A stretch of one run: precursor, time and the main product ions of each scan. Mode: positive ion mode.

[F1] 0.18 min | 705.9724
231.0373 / 5
267.0643 / 8
365.1359 / 12
392.0481 / 5
412.8542 / 5
500.8455 / 7
540.0162 / 6
607.6432 / 5
644.0087 / 100
645.0163 / 28

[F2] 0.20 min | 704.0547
365.1394 / 16
369.9429 / 8
470.3082 / 11
479.8371 / 11
482.2611 / 9
518.8434 / 10
602.0145 / 14
644.0115 / 100
644.9976 / 23
662.4688 / 8

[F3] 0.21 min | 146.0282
84.0769 / 21
85.0843 / 8
102.9678 / 12
104.9992 / 10
115.9505 / 7
118.9745 / 12
122.0195 / 6
123.0773 / 8
128.1022 / 8
130.0858 / 100

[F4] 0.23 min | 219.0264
128.9999 / 10
147.0726 / 10
191.0354 / 19
195.0145 / 13
200.0429 / 56
200.1047 / 10
201.0889 / 10
202.1064 / 14
209.0488 / 34
219.0283 / 100

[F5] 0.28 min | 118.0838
100.0726 / 9
101.0571 / 10
116.0628 / 7
118.0825 / 100

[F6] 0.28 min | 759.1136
121.0641 / 21
136.0574 / 5
138.0930 / 18
145.0550 / 5
445.2177 / 6
475.8909 / 5
513.9324 / 9
539.5261 / 6
622.0259 / 100
623.0198 / 10

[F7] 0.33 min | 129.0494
82.0604 / 8
83.0735 / 12
84.0408 / 90
98.0118 / 8
106.9961 / 5
110.9734 / 8
129.0506 / 100

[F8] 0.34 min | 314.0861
105.0324 / 5
149.0568 / 100
150.0597 / 7
187.1049 / 4
267.1300 / 3
314.0880 / 16

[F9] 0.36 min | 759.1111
121.0626 / 18
138.0899 / 40
139.0910 / 4
622.0300 / 100
623.0320 / 25
624.0239 / 4

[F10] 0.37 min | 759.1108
121.0618 / 18
138.0899 / 24
139.0920 / 3
622.0276 / 100
623.0278 / 17
624.0391 / 4

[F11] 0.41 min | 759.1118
121.0629 / 15
138.0891 / 30
622.0292 / 100
623.0329 / 14

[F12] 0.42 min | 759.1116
121.0615 / 13
138.0897 / 23
139.0930 / 5
622.0306 / 100
623.0469 / 11

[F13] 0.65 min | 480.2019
120.0772 / 11
144.0647 / 6
166.0592 / 12
166.0858 / 100
167.0883 / 14
264.9307 / 9
318.0201 / 6
368.9922 / 8
407.4410 / 7
446.2042 / 6

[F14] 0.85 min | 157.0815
84.0335 / 8
116.9696 / 8
125.0009 / 7
125.9623 / 6
128.9762 / 6
142.9837 / 8
147.0342 / 8
147.9439 / 5
151.9712 / 5
157.0810 / 100

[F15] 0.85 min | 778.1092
157.0828 / 100
158.0860 / 15
283.9138 / 9
334.8675 / 8
430.0125 / 9
460.2905 / 9
468.9812 / 9
622.0374 / 9
644.0036 / 18
768.9872 / 10

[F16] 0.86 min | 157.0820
74.9256 / 8
106.9899 / 14
117.9530 / 7
124.9971 / 5
126.9514 / 5
132.0787 / 6
133.9771 / 11
142.9787 / 11
151.9973 / 6
157.0817 / 100

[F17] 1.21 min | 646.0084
85.0229 / 4
281.0468 / 5
317.1334 / 4
334.1011 / 4
337.1070 / 17
351.9572 / 4
405.8976 / 3
449.3715 / 5
528.2472 / 4
644.0110 / 100

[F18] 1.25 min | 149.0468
105.0289 / 100
106.0340 / 50
110.0024 / 48
124.0462 / 58
134.9710 / 50

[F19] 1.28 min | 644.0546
170.9250 / 39
282.0310 / 35
314.1155 / 50
365.1489 / 42
439.0192 / 36
444.9473 / 39
478.8226 / 59
480.9039 / 42
512.8854 / 48
602.0206 / 100

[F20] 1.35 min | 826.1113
188.0670 / 18
205.0936 / 14
227.0824 / 7
477.9975 / 6
539.9177 / 6
622.0320 / 100
623.0281 / 25
643.4135 / 6
644.0109 / 6
744.9267 / 7

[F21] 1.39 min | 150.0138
105.9599 / 69
106.0360 / 100
110.0065 / 88
131.9996 / 75

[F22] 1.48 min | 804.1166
183.0684 / 5
183.0985 / 100
184.1008 / 16
644.0164 / 12
645.0527 / 3

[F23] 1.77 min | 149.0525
105.0315 / 100
107.0433 / 59

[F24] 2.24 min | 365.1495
104.0039 / 37
113.0114 / 48
130.0818 / 52
168.0772 / 69
185.0804 / 50
219.1141 / 62
233.1700 / 62
243.0966 / 73
261.0176 / 42
347.1680 / 100

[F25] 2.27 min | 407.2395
196.1335 / 14
210.1155 / 14
230.1430 / 21
245.1817 / 26
297.0524 / 27
323.1945 / 58
371.2188 / 100
372.2228 / 23
389.2312 / 37
407.2391 / 14

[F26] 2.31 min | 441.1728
84.0447 / 10
133.0509 / 11
164.8506 / 11
328.2012 / 10
347.0272 / 10
356.9152 / 9
381.8797 / 9
425.2229 / 9
439.2963 / 9
441.1749 / 100

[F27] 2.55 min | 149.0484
105.0318 / 100
106.9167 / 13
143.0002 / 13

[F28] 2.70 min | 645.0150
200.0353 / 55
302.1431 / 89
337.1072 / 62
376.7310 / 55
494.5434 / 49
509.0789 / 45
581.0186 / 60
607.2487 / 58
622.0217 / 100
643.3958 / 76

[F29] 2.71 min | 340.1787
163.0714 / 16
179.0980 / 5
204.9323 / 5
242.0253 / 5
302.0120 / 7
322.1694 / 9
331.0180 / 6
337.1035 / 8
338.1103 / 100
340.1810 / 69

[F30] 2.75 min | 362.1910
116.0665 / 16
133.0840 / 15
146.0926 / 21
163.0608 / 17
167.0403 / 15
238.0673 / 15
291.1955 / 23
325.0089 / 17
327.2298 / 17
362.1931 / 100

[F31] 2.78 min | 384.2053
103.0328 / 3
127.0724 / 3
133.0886 / 6
175.0941 / 3
177.0883 / 3
223.1289 / 6
232.1300 / 3
267.1539 / 3
347.1929 / 3
384.2043 / 100

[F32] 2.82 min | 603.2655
227.0609 / 24
245.0729 / 10
263.0776 / 13
277.1443 / 10
365.0879 / 11
415.1664 / 100
417.1857 / 10
459.1363 / 16
567.2368 / 10
567.2968 / 13

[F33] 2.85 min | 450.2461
133.0830 / 5
144.0808 / 4
181.0461 / 6
188.1048 / 4
257.9356 / 4
338.1237 / 5
407.0659 / 5
447.2333 / 6
448.2400 / 6
450.2443 / 100

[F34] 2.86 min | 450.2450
89.0577 / 10
133.0838 / 10
167.0887 / 6
177.1078 / 8
262.1262 / 5
334.1885 / 5
349.1638 / 5
371.1238 / 5
407.0656 / 5
450.2425 / 100

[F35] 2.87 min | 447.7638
89.0564 / 65
102.0653 / 39
133.0836 / 70
177.1150 / 48
210.1201 / 42
299.0596 / 45
317.0545 / 39
396.0146 / 55
433.1806 / 48
445.2323 / 100

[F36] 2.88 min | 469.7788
166.0894 / 100
276.1489 / 38
293.1467 / 36
411.8462 / 44
439.4363 / 36
461.2599 / 72
461.7677 / 46
467.2017 / 44
467.2719 / 58
468.2381 / 63

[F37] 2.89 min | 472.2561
89.0558 / 12
133.0798 / 28
155.0969 / 19
177.1158 / 18
210.1171 / 8
309.1784 / 10
461.2391 / 9
469.2448 / 19
469.7530 / 14
472.2605 / 100

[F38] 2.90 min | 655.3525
133.0827 / 10
337.1058 / 67
338.1081 / 100
464.0748 / 13
652.3464 / 16
652.8427 / 14
653.2339 / 18
653.3466 / 38
653.6907 / 12
655.3472 / 85

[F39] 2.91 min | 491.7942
89.0566 / 64
102.0647 / 63
124.0807 / 41
133.0829 / 100
155.0984 / 51
177.1098 / 59
185.0927 / 48
219.0860 / 64
377.9568 / 48
453.6818 / 43

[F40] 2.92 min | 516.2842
89.0564 / 4
166.0865 / 5
177.1051 / 3
188.1044 / 7
254.1461 / 5
276.1605 / 4
505.7905 / 5
513.2729 / 6
514.3091 / 4
516.2834 / 100

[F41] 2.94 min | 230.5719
105.0304 / 100
145.0128 / 14
149.0590 / 24
150.0596 / 19
160.9888 / 25
163.0278 / 29
179.0010 / 49
197.0105 / 54
207.0531 / 25
215.0222 / 36

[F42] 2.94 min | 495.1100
215.0214 / 10
249.0441 / 10
267.0548 / 48
285.0205 / 19
285.0645 / 47
303.0309 / 100
304.0326 / 12
305.0271 / 20
459.1317 / 54
460.1326 / 13

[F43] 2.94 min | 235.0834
105.0292 / 16
125.0252 / 5
225.9822 / 4
233.0780 / 90
235.0814 / 100

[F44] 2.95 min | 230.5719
105.0308 / 100
145.0191 / 15
149.0569 / 23
160.9897 / 21
163.0262 / 24
179.0015 / 35
197.0124 / 45
207.0533 / 23
215.0231 / 42
225.0639 / 18

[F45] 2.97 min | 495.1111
105.0312 / 13
249.0423 / 25
267.0518 / 29
285.0152 / 27
285.0641 / 39
303.0313 / 100
305.0245 / 25
459.1306 / 39
460.1392 / 15
495.1048 / 21

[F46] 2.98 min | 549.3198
233.0791 / 10
337.1046 / 100
338.1100 / 17

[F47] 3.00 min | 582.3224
89.0545 / 34
133.0861 / 29
146.0866 / 13
155.1039 / 11
177.1089 / 20
221.1372 / 18
243.1509 / 22
265.1631 / 13
267.1571 / 12
582.3228 / 100

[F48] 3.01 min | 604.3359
89.0542 / 8
133.0830 / 16
146.0856 / 6
173.1198 / 9
197.0061 / 6
243.1549 / 7
507.1497 / 8
575.8462 / 7
601.8531 / 12
604.3342 / 100

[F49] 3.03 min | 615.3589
124.0799 / 56
144.0751 / 38
149.0510 / 44
188.1048 / 43
232.1289 / 100
241.9585 / 39
283.1709 / 64
305.1567 / 39
337.1010 / 45
513.5905 / 45

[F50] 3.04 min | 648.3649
177.1110 / 5
337.1053 / 100
338.1071 / 16
341.1223 / 4
454.2172 / 3
645.3516 / 3
645.8972 / 3
646.3887 / 8
648.3625 / 35

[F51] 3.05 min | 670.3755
224.1499 / 11
251.9467 / 9
277.9184 / 8
516.0101 / 10
612.3284 / 8
633.2247 / 10
659.3847 / 8
667.9082 / 8
668.4017 / 8
670.3726 / 100

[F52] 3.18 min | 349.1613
149.0567 / 9
163.0783 / 7
167.0304 / 8
179.1105 / 7
257.1092 / 8
278.8492 / 10
282.0762 / 7
303.2087 / 7
319.1487 / 9
349.1658 / 100

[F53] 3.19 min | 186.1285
105.0279 / 6
107.0489 / 7
127.0910 / 41
145.1009 / 28
163.1137 / 100
163.9464 / 8
167.1148 / 7
169.1300 / 8
176.0733 / 7
181.1276 / 16

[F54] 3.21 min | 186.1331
84.0394 / 6
99.0512 / 6
127.0904 / 15
128.9478 / 6
145.0551 / 8
145.0997 / 13
163.1148 / 100
163.9577 / 9
176.9542 / 6
181.1255 / 31

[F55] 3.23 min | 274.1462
178.9972 / 8
189.0555 / 18
201.0936 / 8
211.0284 / 8
215.0416 / 11
233.0653 / 10
236.0426 / 9
251.0473 / 13
265.0453 / 12
274.1470 / 100

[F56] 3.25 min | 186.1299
93.0324 / 8
107.0521 / 7
127.0911 / 28
145.1017 / 18
161.9787 / 7
163.1128 / 100
163.9376 / 9
165.1155 / 9
181.1252 / 34
186.1297 / 31

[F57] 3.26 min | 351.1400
151.0949 / 24
191.1225 / 23
216.9225 / 29
218.9540 / 24
312.0916 / 44
319.2272 / 28
328.9940 / 25
333.2115 / 25
349.1414 / 26
351.1445 / 100

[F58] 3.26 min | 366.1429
210.1339 / 9
234.0275 / 11
242.0208 / 9
243.0931 / 14
245.0336 / 13
259.1307 / 12
277.2241 / 11
317.1750 / 9
364.2109 / 9
366.1409 / 100

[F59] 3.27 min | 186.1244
85.0177 / 5
127.0919 / 23
135.0812 / 4
145.1046 / 35
161.0927 / 5
163.0089 / 4
163.0257 / 4
163.1128 / 100
164.1196 / 7
181.1217 / 11

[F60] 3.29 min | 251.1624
105.0295 / 6
151.0354 / 9
163.0732 / 9
187.0998 / 15
225.9768 / 16
228.7663 / 7
233.1160 / 10
233.1566 / 7
238.0417 / 7
251.1629 / 100

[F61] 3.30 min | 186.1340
75.0218 / 13
85.0267 / 5
85.0627 / 6
90.0441 / 7
107.0497 / 5
127.0923 / 9
145.1011 / 23
163.1131 / 100
167.1033 / 7
181.1240 / 45

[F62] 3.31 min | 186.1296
114.9531 / 5
121.0676 / 5
127.0934 / 15
135.0809 / 10
145.1023 / 22
162.0113 / 8
162.8844 / 5
163.1139 / 100
165.1104 / 6
181.1258 / 26

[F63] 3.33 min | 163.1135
75.0108 / 21
79.0213 / 15
105.0317 / 100
119.0438 / 21
137.0569 / 19
139.1842 / 16
140.0583 / 23
141.0255 / 18
145.1042 / 15
149.0614 / 61

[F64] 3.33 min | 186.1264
77.0111 / 11
93.0345 / 9
123.1108 / 9
127.0931 / 16
145.1011 / 30
163.1135 / 100
164.0623 / 8
165.1084 / 9
181.1224 / 11
186.1277 / 20

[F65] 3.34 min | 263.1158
139.9821 / 7
172.9847 / 6
178.9452 / 8
178.9968 / 7
181.0891 / 9
191.0537 / 11
241.0838 / 10
244.0409 / 8
261.1094 / 100
263.1164 / 25

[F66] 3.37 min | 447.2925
229.0787 / 12
295.0854 / 11
305.0496 / 9
333.1748 / 10
347.1202 / 9
403.4193 / 9
444.2375 / 9
445.2425 / 17
445.3303 / 9
447.2968 / 100

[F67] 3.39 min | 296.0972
97.0975 / 16
99.0731 / 22
113.0896 / 11
125.0980 / 14
161.1351 / 14
163.0726 / 14
249.2104 / 15
277.2204 / 34
278.2285 / 15
296.0961 / 100

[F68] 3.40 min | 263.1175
261.1091 / 100
263.1148 / 35

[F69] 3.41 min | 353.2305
97.0568 / 6
215.0196 / 10
217.0788 / 7
244.1031 / 5
277.0638 / 7
291.1134 / 6
322.0645 / 6
331.0663 / 9
333.2122 / 6
353.2288 / 100

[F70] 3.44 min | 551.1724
160.9887 / 13
179.0004 / 14
261.1088 / 15
295.0891 / 38
313.0511 / 19
313.0968 / 17
331.0605 / 100
333.0578 / 36
515.1974 / 57
551.1686 / 23

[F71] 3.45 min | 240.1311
105.0306 / 17
117.0879 / 17
163.0742 / 100
164.0795 / 8

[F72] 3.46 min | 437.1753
271.9404 / 8
307.0834 / 9
317.1418 / 13
318.1357 / 12
350.9062 / 11
375.3156 / 9
377.1485 / 17
428.4815 / 9
435.1684 / 100
435.2765 / 12

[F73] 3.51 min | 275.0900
119.0850 / 8
135.0973 / 10
145.0994 / 6
173.0941 / 7
183.1133 / 7
213.9368 / 6
244.9877 / 12
253.0275 / 8
272.1463 / 7
275.0884 / 100

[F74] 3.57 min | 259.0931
158.9838 / 32
159.0084 / 38
164.9794 / 45
195.0474 / 100
216.9962 / 38
247.0702 / 38

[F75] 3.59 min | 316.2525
105.0288 / 12
105.0623 / 6
149.0578 / 100
150.0643 / 15
270.9258 / 3
314.2274 / 3

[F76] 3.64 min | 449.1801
208.0583 / 4
274.1671 / 5
290.9076 / 4
321.1544 / 5
333.0973 / 13
361.0555 / 4
375.2154 / 4
411.9883 / 4
447.2360 / 8
449.1781 / 100

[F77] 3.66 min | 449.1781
89.0546 / 11
105.0319 / 9
149.0204 / 15
149.0586 / 40
150.0589 / 6
193.0827 / 11
266.0903 / 6
341.1032 / 7
447.2360 / 9
449.1754 / 100

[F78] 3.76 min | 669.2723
261.0247 / 10
337.1053 / 100
353.1008 / 58
354.0910 / 14
441.8935 / 10
452.1920 / 9
550.2333 / 10
552.1281 / 10
609.2549 / 22
669.2777 / 91

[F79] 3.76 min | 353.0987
123.1066 / 6
197.0722 / 5
235.0752 / 5
235.1426 / 5
261.0544 / 6
267.0499 / 6
313.3104 / 6
350.6972 / 7
351.2082 / 7
353.0992 / 100

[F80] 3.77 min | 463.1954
157.0991 / 5
165.0903 / 5
269.0080 / 5
280.2654 / 6
302.1431 / 6
342.9489 / 6
369.6935 / 5
446.1430 / 8
447.2537 / 5
463.1952 / 100

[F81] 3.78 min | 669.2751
337.1029 / 25
338.1118 / 14
353.0586 / 10
454.3481 / 13
519.1300 / 17
550.2484 / 17
585.0465 / 12
609.2507 / 29
622.0369 / 15
669.2654 / 100

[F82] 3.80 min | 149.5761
105.0295 / 100
140.0527 / 17

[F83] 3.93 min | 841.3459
431.1615 / 8
470.0597 / 8
529.2408 / 9
702.5966 / 13
739.0160 / 10
780.1146 / 10
781.3156 / 11
782.3293 / 12
794.7057 / 10
841.3459 / 100

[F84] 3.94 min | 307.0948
203.1201 / 4
209.1597 / 6
217.1180 / 5
227.0590 / 4
229.8862 / 6
239.0437 / 5
281.2851 / 5
303.0778 / 6
305.1751 / 5
307.0963 / 100

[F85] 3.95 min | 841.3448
170.1092 / 8
481.1356 / 6
504.0122 / 7
570.1428 / 6
721.3158 / 13
722.3165 / 6
781.3077 / 10
782.3333 / 9
783.3417 / 7
841.3428 / 100

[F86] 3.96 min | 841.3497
124.0858 / 6
241.1616 / 6
281.1813 / 7
608.4990 / 7
628.0391 / 5
644.0097 / 5
692.7003 / 6
781.3327 / 11
782.3351 / 25
841.3491 / 100

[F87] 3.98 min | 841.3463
340.7303 / 12
366.7309 / 9
441.0147 / 9
512.1789 / 10
661.2634 / 15
710.9842 / 9
721.2991 / 15
781.3261 / 11
839.3224 / 14
841.3478 / 100

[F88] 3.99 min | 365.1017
129.0479 / 7
211.0938 / 12
244.0983 / 9
269.1157 / 7
285.0090 / 11
296.1451 / 7
321.1559 / 9
331.0150 / 7
363.1754 / 12
365.1044 / 100

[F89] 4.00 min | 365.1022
99.0411 / 6
101.0159 / 4
105.0307 / 8
137.0936 / 5
176.1444 / 4
201.0137 / 5
263.1080 / 5
355.0222 / 4
363.2047 / 9
365.1063 / 100

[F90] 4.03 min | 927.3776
478.1224 / 5
614.1854 / 4
618.4056 / 4
627.2780 / 5
696.4095 / 4
740.7811 / 6
756.0583 / 4
867.3568 / 11
868.3272 / 7
927.3814 / 100

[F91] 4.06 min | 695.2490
332.1962 / 11
337.1020 / 17
346.0341 / 15
379.2802 / 13
381.1335 / 100
382.1353 / 29
468.2055 / 9
602.0753 / 11
620.5371 / 11
661.3166 / 9

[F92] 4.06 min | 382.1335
185.9500 / 22
250.9342 / 15
259.0977 / 27
308.0735 / 15
310.1429 / 21
346.1021 / 19
351.0247 / 15
366.1864 / 23
380.1790 / 14
382.1312 / 100

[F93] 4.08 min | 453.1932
163.1481 / 8
321.2612 / 8
357.2777 / 55
358.2800 / 16
431.2497 / 27
432.2513 / 8
449.2614 / 30
450.2615 / 19
451.2432 / 9
453.1877 / 100

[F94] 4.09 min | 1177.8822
357.2789 / 100
358.2819 / 20
359.2836 / 3
375.2895 / 22
376.2931 / 6
393.3030 / 5
749.5706 / 5
785.5939 / 46
786.5949 / 21
787.6002 / 4

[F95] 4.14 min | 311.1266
79.0505 / 5
109.1002 / 5
142.9358 / 11
156.1082 / 5
194.1991 / 5
207.1077 / 7
245.2176 / 5
277.2348 / 5
309.1255 / 6
311.1268 / 100

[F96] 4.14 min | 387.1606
135.0017 / 10
190.9407 / 8
198.8696 / 8
323.1197 / 56
341.1293 / 100
359.1440 / 22
364.1139 / 10
364.1488 / 8
369.1734 / 13
376.1413 / 9

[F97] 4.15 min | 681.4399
337.1060 / 80
338.1077 / 12
339.1023 / 8
365.1377 / 100
366.1376 / 17
415.2815 / 89
416.2893 / 15
433.2995 / 14
551.2217 / 7
679.4536 / 43

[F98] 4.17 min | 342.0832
105.0305 / 87
149.0584 / 100
150.0618 / 9
163.0740 / 9
239.0002 / 21
265.0139 / 16
281.0327 / 8
283.0269 / 86
284.0277 / 17
342.0808 / 19

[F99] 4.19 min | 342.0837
105.0307 / 93
149.0581 / 100
150.0629 / 16
220.9910 / 7
239.0002 / 11
265.0153 / 19
281.0318 / 11
283.0259 / 86
284.0277 / 15
342.0821 / 19

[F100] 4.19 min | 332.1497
105.0299 / 9
149.0583 / 100
150.0614 / 10

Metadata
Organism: Homo sapiens
Mass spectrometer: maXis
Clinical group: healthy
Material: feces
Study: DrugMetabolism
Accession: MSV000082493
